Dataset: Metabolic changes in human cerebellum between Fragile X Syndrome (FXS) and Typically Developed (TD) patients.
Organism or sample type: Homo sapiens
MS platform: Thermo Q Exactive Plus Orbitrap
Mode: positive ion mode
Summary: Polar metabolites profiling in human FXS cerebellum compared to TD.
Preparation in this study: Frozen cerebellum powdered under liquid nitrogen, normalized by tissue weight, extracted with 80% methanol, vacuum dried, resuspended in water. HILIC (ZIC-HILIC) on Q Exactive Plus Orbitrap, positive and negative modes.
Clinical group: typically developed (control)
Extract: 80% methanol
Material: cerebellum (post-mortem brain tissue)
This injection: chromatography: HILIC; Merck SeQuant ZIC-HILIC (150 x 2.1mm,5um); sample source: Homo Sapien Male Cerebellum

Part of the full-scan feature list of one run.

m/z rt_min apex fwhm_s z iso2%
184.170 2.44 3.2e4 13 - -
304.165 2.47 1.2e5 26 - -
536.181 2.47 1.1e5 9 - -
243.134 2.47 9.4e4 41 - -
341.180 2.47 7.7e4 7 - -
212.105 2.47 6.6e4 29 - -
286.201 2.47 5.4e4 16 - -
154.086 2.47 3.7e4 129 - -
287.160 2.47 2.8e4 13 - -
126.091 2.49 1.1e5 16 - -
215.978 2.49 9.4e4 10 - -
608.312 2.49 8.9e4 12 - -
133.097 2.49 4.4e4 134 - -
122.077 2.49 4.1e4 119 - -
157.994 2.49 3.1e4 23 - -
137.025 2.49 2.4e4 7 - -
332.181 2.52 7.1e4 10 - -
174.149 2.52 5.3e4 10 - -
143.118 2.52 3.9e4 41 - -
142.098 2.52 3.7e4 140 - -
212.118 2.52 2.6e4 7 - -
140.082 2.52 2.5e4 10 - -
156.077 2.52 2.3e4 19 - -
186.058 2.52 2.2e4 9 - -
265.122 2.54 1.5e5 4 - -
212.087 2.54 1.1e5 44 - -
212.085 2.54 1.1e5 174 - -
301.060 2.54 6.3e4 19 - -
377.239 2.54 6.1e4 12 - -
134.118 2.54 3.4e4 35 - -
176.092 2.54 2.4e4 12 - -
257.153 2.57 1.2e5 34 - -
128.144 2.57 3.7e4 118 - -
116.962 2.57 2.9e4 20 - -
333.169 2.59 2.9e5 124 1 -
124.087 2.59 4.8e4 34 - -
227.175 2.59 4.3e4 23 - -
133.134 2.59 3.7e4 127 - -
347.229 2.59 3.3e4 18 - -
218.048 2.59 3.2e4 32 - -
168.113 2.59 3.0e4 9 - -
260.186 2.62 5.2e4 42 - -
219.080 2.62 5.1e4 18 - -
215.094 2.62 5.0e4 48 - -
88.073 2.62 4.7e4 26 - -
300.193 2.62 3.0e4 32 - -
150.027 2.62 2.4e4 16 - -
200.013 2.64 2.4e4 13 - -
315.184 2.66 3.9e4 18 - -
201.123 2.66 3.2e4 44 - -
346.118 2.66 2.9e4 9 - -
129.139 2.66 2.3e4 10 - -
162.058 2.69 1.5e5 28 - -
297.154 2.69 7.9e4 15 - -
113.060 2.69 3.8e4 120 - -
110.060 2.69 3.4e4 78 - -
180.067 2.69 3.3e4 88 - -
128.071 2.69 3.2e4 32 - -
760.219 2.69 2.9e4 44 - -
103.087 2.69 2.9e4 56 - -
214.180 2.69 2.6e4 22 - -
295.129 2.69 2.4e4 10 - -
141.983 2.69 2.1e4 9 - -
133.076 2.71 3.4e5 26 - -
128.954 2.71 3.9e4 31 - -
237.164 2.71 3.5e4 120 - -
88.074 2.71 2.9e4 16 - -
138.091 2.71 2.5e4 13 - -
186.196 2.71 2.2e4 19 - -
120.066 2.74 2.5e4 35 - -
149.060 2.74 2.5e4 16 - -
139.087 2.74 2.5e4 25 - -
697.652 2.74 2.5e4 13 - -
82.066 2.74 2.1e4 6 - -
314.181 2.76 2.5e5 50 - -
164.136 2.76 2.8e4 10 - -
136.087 2.76 2.6e4 35 - -
150.091 2.76 2.6e4 31 - -
195.088 2.76 2.5e4 16 - -
172.112 2.76 2.3e4 12 - -
211.200 2.76 2.2e4 28 - -
188.092 2.76 2.2e4 23 - -
151.097 2.79 1.7e5 25 - -
171.185 2.79 1.0e5 32 - -
144.102 2.79 3.8e4 50 - -
91.095 2.79 2.8e4 40 - -
225.196 2.79 2.8e4 29 - -
216.123 2.79 2.7e4 22 - -
308.279 2.79 2.3e4 16 - -
505.509 2.79 2.2e4 10 - -
142.142 2.79 2.1e4 10 - -
685.203 2.81 3.4e4 133 - -
98.985 2.81 3.0e4 23 - -
171.100 2.81 2.7e4 18 - -
639.610 2.81 2.4e4 12 - -
669.621 2.81 2.3e4 28 - -
168.123 2.83 4.9e4 23 - -
88.079 2.83 4.0e4 23 - -
241.180 2.83 2.4e4 35 - -
287.147 2.86 3.6e4 18 - -
